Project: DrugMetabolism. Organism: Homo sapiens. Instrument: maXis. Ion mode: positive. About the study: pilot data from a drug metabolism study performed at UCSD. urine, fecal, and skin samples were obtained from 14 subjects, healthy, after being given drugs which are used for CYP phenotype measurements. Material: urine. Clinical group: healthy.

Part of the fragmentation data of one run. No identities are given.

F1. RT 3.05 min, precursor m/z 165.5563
96.020 52
114.029 39
125.056 89
126.061 100
127.065 28
135.033 39
136.071 27
137.011 46
138.069 76
139.015 68
144.043 25
147.040 34
155.052 37
156.060 32

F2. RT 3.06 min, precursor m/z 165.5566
98.040 23
100.063 32
101.063 23
109.061 22
113.011 17
125.057 20
126.056 17
137.060 32
138.016 21
140.046 37
147.041 21
147.062 54
148.073 27
155.051 100

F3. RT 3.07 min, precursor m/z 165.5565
84.954 69
125.052 100
125.980 57
126.061 51
129.050 57
135.061 57
136.072 41
138.066 51
143.988 80
148.069 51
162.005 43

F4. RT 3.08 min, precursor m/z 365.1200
93.068 18
181.117 17
189.084 48
199.023 100
200.026 17
202.108 16
207.098 25
244.875 27
246.972 16
247.976 19
299.048 14
302.254 15
321.135 16
340.214 16

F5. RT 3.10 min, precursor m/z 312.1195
79.048 3
85.022 7
121.094 3
149.096 3
168.090 3
230.052 2
235.122 3
251.131 2
252.123 2
269.076 2
271.094 2
277.139 3
310.199 48
312.120 100

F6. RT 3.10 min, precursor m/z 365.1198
81.063 54
117.019 49
166.020 48
169.076 38
181.018 45
189.016 38
199.023 52
229.157 36
242.976 36
243.097 62
272.012 35
279.096 62
347.191 42
363.214 100

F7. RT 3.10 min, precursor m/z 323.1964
75.092 11
86.091 4
193.050 4
213.127 8
214.122 5
215.150 4
227.147 24
228.135 5
281.052 5
284.120 5
287.923 4
304.167 3
306.699 5
323.198 100

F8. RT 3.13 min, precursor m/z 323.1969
190.089 9
198.119 8
205.082 7
213.130 7
215.137 13
226.018 8
241.157 9
265.113 12
273.130 9
282.845 7
287.217 8
294.991 7
303.143 9
323.196 100

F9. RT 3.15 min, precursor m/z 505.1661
135.114 5
149.078 10
152.088 11
169.122 4
182.064 4
257.140 5
285.142 30
286.146 5
299.161 6
300.166 85
301.169 11
333.244 7
463.163 4
505.166 100

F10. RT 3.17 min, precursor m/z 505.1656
124.964 6
149.083 7
152.082 23
165.097 8
284.132 12
285.145 27
286.139 18
299.155 16
300.165 65
301.172 7
360.850 7
364.100 6
503.213 6
505.167 100

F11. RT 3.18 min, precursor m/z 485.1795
95.083 13
141.019 9
163.102 9
223.062 9
245.101 17
266.115 9
292.060 8
302.076 9
302.127 100
302.206 12
303.129 19
332.805 8
374.415 11
392.897 10

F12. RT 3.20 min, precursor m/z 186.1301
75.020 6
76.021 4
79.014 6
98.981 5
125.980 5
127.092 13
128.093 14
145.102 41
163.112 100
164.113 6
172.976 7
175.073 5
181.127 11
181.950 6

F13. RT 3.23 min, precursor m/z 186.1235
105.032 7
116.950 8
127.086 5
144.987 4
145.100 21
152.968 5
157.102 5
163.112 100
163.936 6
164.113 4
165.110 4
174.970 4
179.109 4
181.121 14

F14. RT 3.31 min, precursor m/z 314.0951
85.022 4
149.056 34
170.986 4
206.110 4
213.103 4
214.865 3
254.923 5
255.158 7
255.212 4
256.113 6
280.105 5
281.109 3
298.066 3
314.095 100

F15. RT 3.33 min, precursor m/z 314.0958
136.071 3
149.058 12
150.056 2
166.031 2
194.984 2
255.114 4
255.159 4
256.120 3
256.149 2
266.091 5
280.104 2
281.115 7
299.066 5
314.095 100

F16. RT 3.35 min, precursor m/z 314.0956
85.023 16
105.033 7
144.100 5
149.058 34
153.120 8
154.125 7
194.995 5
213.001 6
255.114 4
255.155 23
281.114 5
281.149 4
297.115 5
314.094 100

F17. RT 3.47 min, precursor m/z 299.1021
115.052 4
161.141 7
165.085 4
180.083 4
188.106 6
198.102 5
220.888 4
262.131 5
266.093 4
272.063 4
281.089 11
281.145 5
282.110 8
299.101 100

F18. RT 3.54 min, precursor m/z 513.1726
180.043 15
217.106 6
245.106 5
299.231 6
302.124 100
303.129 18
330.122 44
332.123 5
451.191 43
452.193 12
453.006 5
485.178 27
486.175 10
513.171 10

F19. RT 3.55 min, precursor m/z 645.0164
158.911 55
160.062 82
233.137 48
270.980 57
315.167 52
329.105 66
364.891 68
420.078 48
448.868 55
542.988 48
546.965 100
586.674 48
642.361 55
645.013 61

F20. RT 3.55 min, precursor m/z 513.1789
79.056 7
180.043 14
195.133 6
302.124 100
303.124 18
330.120 42
331.124 8
391.028 7
409.051 7
451.193 53
452.198 9
485.180 22
486.193 12
513.177 21

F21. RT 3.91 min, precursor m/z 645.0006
213.008 58
315.974 84
328.836 84
422.993 100
461.091 68
485.834 58
500.970 65
503.672 77
523.763 100
525.127 94
540.916 58
557.017 77
560.122 68
564.779 65

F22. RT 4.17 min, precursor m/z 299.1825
89.055 7
128.113 7
195.121 7
195.966 9
196.959 5
238.872 6
285.308 6
299.180 100

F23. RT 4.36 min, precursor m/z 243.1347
99.076 6
107.946 9
124.081 5
201.119 7
221.055 6
226.191 12
228.030 7
243.132 100

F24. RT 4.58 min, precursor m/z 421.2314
200.915 7
221.057 7
277.032 6
331.304 9
348.890 8
360.917 6
362.293 7
372.021 6
377.039 7
378.859 8
398.010 9
408.997 6
419.192 27
421.236 100

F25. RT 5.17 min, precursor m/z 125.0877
115.956 100

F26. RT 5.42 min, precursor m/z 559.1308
223.062 2
224.078 2
227.041 2
266.997 2
320.976 2
337.111 2
357.065 6
371.008 2
373.040 1
373.094 7
374.090 1
394.180 2
504.110 2
559.130 100

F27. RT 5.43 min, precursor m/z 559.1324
211.007 2
223.062 4
224.066 4
225.062 3
297.085 3
354.986 2
357.068 4
371.097 4
373.101 6
431.086 3
505.104 2
519.140 2
556.676 2
559.130 100

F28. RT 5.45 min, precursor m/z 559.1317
82.939 5
223.054 7
270.974 5
277.035 5
301.054 5
301.210 4
358.088 4
373.087 7
427.104 4
433.035 4
483.210 5
540.961 4
557.151 4
559.131 100

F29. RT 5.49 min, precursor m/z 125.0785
92.944 10
96.063 10
125.080 100

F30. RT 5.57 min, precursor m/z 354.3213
76.998 16
97.097 9
117.076 12
135.117 10
151.071 12
181.122 12
184.070 13
313.283 12
314.285 13
315.287 9
329.297 11
331.302 100
349.313 11
352.263 9

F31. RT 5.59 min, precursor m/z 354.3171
101.035 8
103.032 8
120.979 8
131.083 18
147.083 14
239.224 11
295.275 8
313.291 33
328.057 9
331.302 100
331.699 9
332.310 19
349.315 9
354.315 95

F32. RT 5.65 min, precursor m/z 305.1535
164.930 8
177.064 8
216.898 10
234.894 10
236.897 7
244.887 8
254.898 13
259.147 7
262.828 7
280.896 10
281.898 11
282.895 14
298.910 19
305.157 100

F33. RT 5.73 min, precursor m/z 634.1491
225.049 15
226.066 8
283.051 8
285.000 6
302.059 8
355.078 6
356.080 6
356.111 6
357.065 20
359.066 7
362.026 9
373.094 9
447.115 6
634.151 100

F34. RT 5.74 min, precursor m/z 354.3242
77.005 26
97.091 9
98.975 11
107.054 10
113.079 25
121.070 9
147.082 17
287.250 9
295.283 23
313.299 12
331.303 100
332.304 26
352.327 9
354.324 36

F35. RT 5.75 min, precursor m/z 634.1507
225.065 16
226.042 8
287.007 11
299.062 8
301.058 6
303.129 7
356.073 14
357.072 16
358.072 10
360.027 8
373.099 14
374.101 8
448.132 7
634.154 100

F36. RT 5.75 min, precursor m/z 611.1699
223.060 47
224.068 19
239.100 14
266.997 13
285.011 30
297.079 14
299.059 14
355.068 100
356.063 22
371.103 97
372.106 37
429.092 13
445.124 28
447.119 22

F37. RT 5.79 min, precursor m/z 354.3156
76.997 7
77.998 7
141.100 7
184.072 11
233.913 10
313.301 11
314.295 9
315.295 9
331.301 100
332.265 8
332.305 29
333.317 7
349.315 24
354.319 55

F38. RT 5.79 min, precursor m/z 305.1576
113.056 8
150.132 10
176.958 8
208.065 11
230.876 8
232.853 10
234.887 9
247.126 10
271.108 8
280.893 17
282.899 9
286.037 10
303.135 8
305.155 100

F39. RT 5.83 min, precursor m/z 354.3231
76.994 11
111.047 10
131.084 9
147.080 11
259.018 7
295.279 12
309.954 7
313.291 52
314.296 7
331.303 100
332.309 15
349.312 11
350.308 8
354.321 74

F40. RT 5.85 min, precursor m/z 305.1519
198.000 58
209.879 43
234.866 32
236.855 32
236.887 48
241.868 38
244.114 35
250.907 53
254.909 47
262.836 35
262.887 40
264.884 93
280.899 100
296.148 45

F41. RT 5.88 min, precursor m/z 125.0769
84.022 12
84.052 11
97.070 9
107.055 16
115.959 29
116.978 10
123.083 9
125.077 100

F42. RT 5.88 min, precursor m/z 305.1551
184.882 6
208.911 6
209.869 6
234.892 6
252.909 10
268.911 6
270.915 9
280.894 21
281.899 11
282.896 7
286.037 7
298.916 12
303.135 6
305.158 100

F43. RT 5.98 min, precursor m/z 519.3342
144.963 7
164.078 8
223.091 8
237.082 7
291.119 13
347.177 73
348.179 12
349.188 13
403.243 77
404.243 40
459.306 100
460.306 43
481.242 7
481.287 9

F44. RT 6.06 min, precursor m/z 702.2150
223.062 45
297.084 26
299.060 30
355.067 42
356.067 24
357.070 20
359.029 17
371.100 100
372.099 49
373.098 33
429.090 34
430.096 16
445.123 48
446.122 23

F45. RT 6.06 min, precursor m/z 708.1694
184.075 5
225.044 7
226.064 5
285.996 6
301.062 5
355.069 5
357.059 8
358.064 5
371.092 5
373.102 10
374.098 5
447.121 8
448.109 5
708.170 100

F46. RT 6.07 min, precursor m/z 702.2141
223.065 25
281.053 14
297.081 17
299.061 27
355.071 57
356.072 29
357.065 14
371.102 100
372.100 27
429.090 36
430.083 12
445.121 38
446.121 18
447.122 20

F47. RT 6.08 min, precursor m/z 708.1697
184.082 7
190.902 8
268.968 6
298.078 8
299.009 6
355.073 7
356.072 13
357.062 9
358.059 8
359.066 8
373.097 9
431.082 8
432.092 8
708.177 100

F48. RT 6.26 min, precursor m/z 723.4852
269.075 6
281.994 7
361.259 6
441.196 6
495.263 15
550.037 6
551.318 11
607.396 25
610.440 6
663.456 100
664.466 53
665.468 11
685.434 19
721.374 7

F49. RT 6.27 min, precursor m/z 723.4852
439.201 12
495.268 20
496.268 17
551.339 22
552.329 17
584.508 7
607.391 29
608.400 17
663.454 100
664.458 53
665.461 14
666.454 8
685.434 33
686.453 10

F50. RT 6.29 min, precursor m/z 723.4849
383.140 7
439.207 11
495.270 12
496.270 6
551.324 27
552.335 13
607.388 41
608.393 18
663.453 100
664.457 40
665.458 14
666.452 4
685.433 16
686.437 11

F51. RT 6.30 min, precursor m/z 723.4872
383.140 5
439.201 15
495.267 24
496.268 8
551.328 32
552.332 10
553.342 4
607.391 43
608.393 20
663.456 100
664.457 65
665.463 15
685.437 28
686.449 12

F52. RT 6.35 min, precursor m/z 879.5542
213.109 4
215.129 4
217.105 100
218.106 11
253.220 4
363.031 4
366.141 4
395.969 4
583.160 4
676.827 4
679.096 4
681.478 4
735.038 5
837.816 4

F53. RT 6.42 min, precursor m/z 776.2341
223.062 15
297.081 20
299.064 23
355.069 54
356.068 26
357.069 14
359.028 16
371.100 100
372.104 22
373.096 20
429.085 29
445.119 44
446.122 20
503.103 16

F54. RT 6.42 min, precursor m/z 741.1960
149.042 11
239.096 17
281.055 22
299.061 100
300.060 23
355.069 18
359.029 13
415.038 10
416.037 15
429.087 29
430.094 13
503.107 32
504.108 17
505.110 10

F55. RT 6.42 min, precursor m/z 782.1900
223.064 26
285.011 18
298.080 18
299.056 18
301.062 23
355.071 47
357.068 46
358.076 30
371.103 46
372.109 24
373.099 53
374.098 27
447.119 22
782.186 100

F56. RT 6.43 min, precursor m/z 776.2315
223.063 20
285.007 18
297.083 28
299.061 35
355.069 60
356.072 19
357.064 14
359.025 19
371.101 100
372.101 43
373.097 21
429.087 27
445.123 42
503.108 17

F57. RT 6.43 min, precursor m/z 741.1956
149.040 16
225.043 17
239.093 21
281.051 34
299.060 100
300.062 34
355.062 16
359.027 29
360.026 30
415.036 23
429.090 51
430.093 20
503.108 38
504.111 29

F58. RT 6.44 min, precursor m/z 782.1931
285.004 30
299.067 36
300.059 38
355.067 55
357.066 45
358.068 40
361.034 29
371.097 51
372.107 31
373.097 83
374.100 36
431.086 29
447.117 33
782.188 100

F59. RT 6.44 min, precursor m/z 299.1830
89.054 11
123.077 8
152.995 8
160.073 11
199.065 7
210.886 10
239.200 9
253.891 11
256.274 9
276.911 9
278.905 7
283.170 22
297.151 8
299.180 100

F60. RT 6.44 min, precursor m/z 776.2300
223.063 19
266.994 15
297.080 16
299.062 30
300.063 13
355.066 70
359.029 21
371.101 100
372.102 30
429.088 24
445.122 32
446.119 16
447.128 16
503.114 14
